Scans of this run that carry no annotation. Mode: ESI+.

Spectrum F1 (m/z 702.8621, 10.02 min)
(90.9770 34)
(158.9639 45)
(226.9512 100)
(294.9389 5)
(362.9258 21)
(430.9138 6)

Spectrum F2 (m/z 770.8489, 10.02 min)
(90.9771 30)
(158.9639 42)
(226.9512 100)
(294.9381 5)
(362.9257 23)
(430.9135 12)

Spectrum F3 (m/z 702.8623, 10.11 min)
(90.9771 34)
(158.9640 45)
(226.9512 100)
(294.9383 5)
(362.9259 19)
(430.9142 6)

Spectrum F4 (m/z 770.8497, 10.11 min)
(90.9771 30)
(158.9639 42)
(226.9512 100)
(362.9258 22)
(430.9138 12)

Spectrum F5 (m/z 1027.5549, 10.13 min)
(85.0290 5)
(347.0951 4)
(405.1351 6)
(519.2927 11)
(681.3447 39)
(959.5698 100)

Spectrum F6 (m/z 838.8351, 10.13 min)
(90.9770 23)
(158.9639 39)
(226.9512 100)
(294.9383 5)
(362.9258 25)
(430.9129 22)

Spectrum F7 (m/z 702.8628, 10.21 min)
(90.9771 35)
(158.9640 44)
(226.9513 100)
(362.9258 20)
(430.9141 6)

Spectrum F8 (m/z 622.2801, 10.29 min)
(447.2241 12)
(460.1883 5)
(461.1954 5)
(462.2064 7)
(475.2127 53)
(476.2206 17)
(477.2309 14)
(489.2318 4)
(503.2038 25)
(517.2220 5)
(519.2383 5)
(534.2632 6)
(535.2305 35)
(547.2327 14)
(562.2560 19)
(563.2653 45)
(579.2616 5)
(590.2513 5)
(593.2492 6)
(594.2850 7)
(607.2567 12)
(622.2786 100)

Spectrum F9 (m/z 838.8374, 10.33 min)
(90.9771 25)
(158.9640 38)
(226.9513 100)
(294.9380 4)
(362.9260 26)
(430.9131 21)

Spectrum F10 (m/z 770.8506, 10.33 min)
(90.9771 31)
(158.9640 44)
(226.9513 100)
(362.9262 21)
(430.9139 12)

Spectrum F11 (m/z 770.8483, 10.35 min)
(90.9771 33)
(158.9639 41)
(226.9512 100)
(294.9383 4)
(362.9258 24)
(430.9131 13)

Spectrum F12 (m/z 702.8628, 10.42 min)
(90.9771 35)
(158.9640 44)
(226.9513 100)
(294.9385 5)
(362.9259 21)
(430.9138 7)

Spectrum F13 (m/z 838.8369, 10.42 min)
(90.9771 24)
(158.9640 37)
(226.9513 100)
(294.9381 6)
(362.9258 25)
(430.9135 20)

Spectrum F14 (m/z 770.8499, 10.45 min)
(90.9771 34)
(158.9639 44)
(226.9512 100)
(362.9260 22)
(430.9135 12)

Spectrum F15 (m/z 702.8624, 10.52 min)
(90.9771 35)
(158.9640 45)
(226.9513 100)
(294.9387 5)
(362.9260 21)
(430.9132 6)

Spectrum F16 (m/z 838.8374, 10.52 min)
(90.9771 27)
(158.9640 41)
(226.9513 100)
(294.9396 4)
(362.9259 26)
(430.9134 23)

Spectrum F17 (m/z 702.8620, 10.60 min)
(90.9771 33)
(158.9639 43)
(226.9512 100)
(294.9386 5)
(362.9259 22)
(430.9130 5)

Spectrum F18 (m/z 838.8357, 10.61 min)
(90.9770 30)
(158.9639 39)
(226.9512 100)
(294.9382 4)
(362.9256 27)
(430.9132 24)

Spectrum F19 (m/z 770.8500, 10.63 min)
(90.9771 33)
(158.9640 42)
(226.9512 100)
(294.9385 5)
(362.9256 25)
(430.9133 12)

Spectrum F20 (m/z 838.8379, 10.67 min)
(90.9771 25)
(158.9640 36)
(226.9513 100)
(294.9371 5)
(362.9257 25)
(430.9133 20)

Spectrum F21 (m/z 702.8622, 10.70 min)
(90.9771 37)
(158.9640 48)
(226.9513 100)
(294.9390 6)
(362.9261 19)
(430.9138 6)

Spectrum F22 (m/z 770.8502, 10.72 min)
(90.9771 36)
(158.9641 45)
(226.9513 100)
(294.9396 5)
(362.9259 23)
(430.9132 12)

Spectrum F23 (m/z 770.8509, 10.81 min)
(90.9771 29)
(158.9639 40)
(226.9513 100)
(294.9381 6)
(362.9258 23)
(430.9131 11)

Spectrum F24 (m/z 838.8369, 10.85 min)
(90.9771 24)
(158.9639 38)
(226.9513 100)
(294.9390 4)
(362.9261 23)
(430.9136 22)

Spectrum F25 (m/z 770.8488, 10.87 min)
(90.9771 33)
(158.9639 38)
(226.9512 100)
(294.9373 5)
(362.9261 24)
(430.9125 10)

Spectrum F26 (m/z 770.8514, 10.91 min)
(90.9771 30)
(158.9640 46)
(226.9512 100)
(294.9384 5)
(362.9253 22)
(430.9147 9)

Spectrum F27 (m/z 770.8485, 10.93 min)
(90.9771 29)
(158.9639 43)
(226.9512 100)
(294.9400 4)
(362.9256 24)
(430.9132 12)

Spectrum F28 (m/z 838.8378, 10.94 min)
(90.9770 29)
(158.9641 39)
(226.9512 100)
(294.9383 7)
(362.9254 28)
(430.9133 22)

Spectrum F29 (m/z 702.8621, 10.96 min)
(90.9771 32)
(158.9640 41)
(226.9512 100)
(294.9385 6)
(362.9258 19)
(430.9109 7)

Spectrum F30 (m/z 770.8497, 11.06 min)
(90.9770 33)
(158.9640 42)
(226.9512 100)
(294.9389 4)
(362.9257 23)
(430.9149 12)

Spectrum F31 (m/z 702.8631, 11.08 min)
(90.9771 39)
(158.9640 52)
(226.9512 100)
(294.9383 5)
(362.9262 21)
(430.9112 5)

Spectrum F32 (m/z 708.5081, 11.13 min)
(200.9526 8)
(327.0768 8)
(368.9526 6)
(383.1397 28)
(408.9452 4)
(439.2029 49)
(440.2040 7)
(441.2100 5)
(476.9330 5)
(495.2652 100)
(496.2664 9)
(497.2715 12)
(551.3271 53)
(552.3260 4)
(553.3370 7)
(607.3905 60)
(609.3997 10)
(663.4525 36)
(665.4598 9)

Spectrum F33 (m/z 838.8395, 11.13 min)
(90.9771 27)
(158.9638 46)
(226.9286 5)
(226.9512 100)
(294.9403 7)
(362.9259 21)
(430.9130 19)

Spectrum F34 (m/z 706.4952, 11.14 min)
(327.0764 10)
(383.1404 29)
(439.2030 61)
(495.2658 100)
(551.3286 52)
(607.3903 54)
(663.4528 36)

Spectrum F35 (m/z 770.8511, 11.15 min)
(90.9771 35)
(158.9639 44)
(226.9512 100)
(294.9397 6)
(362.9258 19)
(430.9133 12)

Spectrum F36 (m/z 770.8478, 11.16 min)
(90.9771 40)
(158.9639 52)
(226.9513 100)
(362.9259 20)
(430.9131 13)

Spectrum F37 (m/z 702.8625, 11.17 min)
(90.9771 33)
(158.9640 48)
(226.9513 100)
(294.9393 5)
(362.9259 19)
(430.9159 5)

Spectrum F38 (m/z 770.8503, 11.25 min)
(90.9771 32)
(158.9639 44)
(226.9513 100)
(362.9259 23)
(430.9130 14)

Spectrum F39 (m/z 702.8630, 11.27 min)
(90.9771 36)
(158.9639 48)
(226.9513 100)
(294.9384 5)
(362.9256 17)
(430.9137 6)

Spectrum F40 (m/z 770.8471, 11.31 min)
(90.9771 34)
(158.9640 48)
(226.9513 100)
(362.9261 20)
(430.9134 12)

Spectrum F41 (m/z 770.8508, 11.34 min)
(90.9771 32)
(158.9640 41)
(226.9514 100)
(362.9259 23)
(430.9131 12)

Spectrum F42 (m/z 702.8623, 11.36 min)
(90.9771 33)
(158.9640 47)
(226.9513 100)
(294.9394 6)
(362.9260 20)
(430.9137 5)

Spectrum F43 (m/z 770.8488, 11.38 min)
(90.9771 32)
(158.9640 43)
(226.9513 100)
(294.9389 5)
(362.9260 21)
(430.9132 11)

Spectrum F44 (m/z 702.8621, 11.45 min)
(90.9771 37)
(158.9640 44)
(226.9514 100)
(294.9384 7)
(362.9259 20)
(430.9132 5)

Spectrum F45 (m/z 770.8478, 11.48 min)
(90.9771 35)
(158.9639 44)
(226.9512 100)
(294.9390 5)
(362.9257 23)
(430.9138 12)

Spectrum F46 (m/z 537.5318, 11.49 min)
(281.2948 28)
(282.2787 100)
(299.3053 21)
(537.5240 4)

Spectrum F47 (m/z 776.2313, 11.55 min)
(91.0579 56)
(99.0443 5)
(114.0739 5)
(149.0457 14)
(167.0559 21)
(223.0629 26)
(225.0427 28)
(242.0561 6)
(268.9785 11)
(281.0523 11)
(285.0093 70)
(297.0826 8)
(299.0615 82)
(341.0177 7)
(355.0695 100)
(359.0284 57)
(371.1029 40)
(385.9631 5)
(415.0375 9)
(429.0884 24)
(632.6599 6)
(702.8985 5)

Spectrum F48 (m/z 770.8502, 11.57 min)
(90.9771 32)
(158.9640 47)
(226.9513 100)
(294.9384 5)
(362.9259 21)
(430.9139 11)

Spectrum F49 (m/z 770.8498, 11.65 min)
(90.9771 32)
(158.9640 45)
(226.9513 100)
(294.9383 5)
(362.9259 21)
(430.9138 12)

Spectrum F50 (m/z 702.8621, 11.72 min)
(90.9771 38)
(158.9640 46)
(226.9513 100)
(294.9388 6)
(362.9261 20)
(430.9123 5)

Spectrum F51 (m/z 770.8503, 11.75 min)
(90.9771 32)
(158.9639 43)
(226.9513 100)
(294.9382 5)
(362.9260 24)
(430.9138 12)

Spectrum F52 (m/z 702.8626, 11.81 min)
(90.9771 37)
(158.9639 45)
(226.9512 100)
(294.9386 5)
(362.9256 21)
(430.9130 6)

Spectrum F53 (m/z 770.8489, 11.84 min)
(90.9771 33)
(158.9639 44)
(226.9512 100)
(294.9379 5)
(362.9259 24)
(430.9137 11)

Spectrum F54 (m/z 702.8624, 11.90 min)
(90.9771 39)
(158.9640 46)
(226.9513 100)
(294.9386 5)
(362.9257 20)
(430.9135 6)

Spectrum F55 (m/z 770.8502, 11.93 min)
(90.9771 33)
(158.9640 46)
(226.9513 100)
(362.9261 22)
(430.9132 12)

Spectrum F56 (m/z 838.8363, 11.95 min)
(90.9771 30)
(158.9639 41)
(226.9512 100)
(294.9394 6)
(362.9260 29)
(430.9134 21)

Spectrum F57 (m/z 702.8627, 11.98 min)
(90.9771 38)
(158.9640 46)
(226.9513 100)
(294.9383 6)
(362.9258 20)
(430.9132 6)

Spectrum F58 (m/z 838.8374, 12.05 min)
(90.9771 24)
(158.9640 36)
(226.9513 100)
(294.9391 5)
(362.9259 24)
(430.9137 21)

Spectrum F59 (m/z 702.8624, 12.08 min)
(90.9771 37)
(158.9639 45)
(226.9512 100)
(294.9385 6)
(362.9258 19)
(430.9136 6)

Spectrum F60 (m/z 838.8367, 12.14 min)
(90.9771 25)
(158.9640 36)
(226.9512 100)
(294.9383 5)
(362.9259 24)
(430.9137 21)

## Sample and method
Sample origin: Stachytarpheta cayennensis
Instrument: Q Exactive
Preparation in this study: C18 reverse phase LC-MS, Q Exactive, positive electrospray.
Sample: extract: methanol-water (4:1); material: plant; method: C18 reverse phase, positive mode, Q Exactive; latitude and longitude as deposited: 21.62 N, 158.01 W
Title: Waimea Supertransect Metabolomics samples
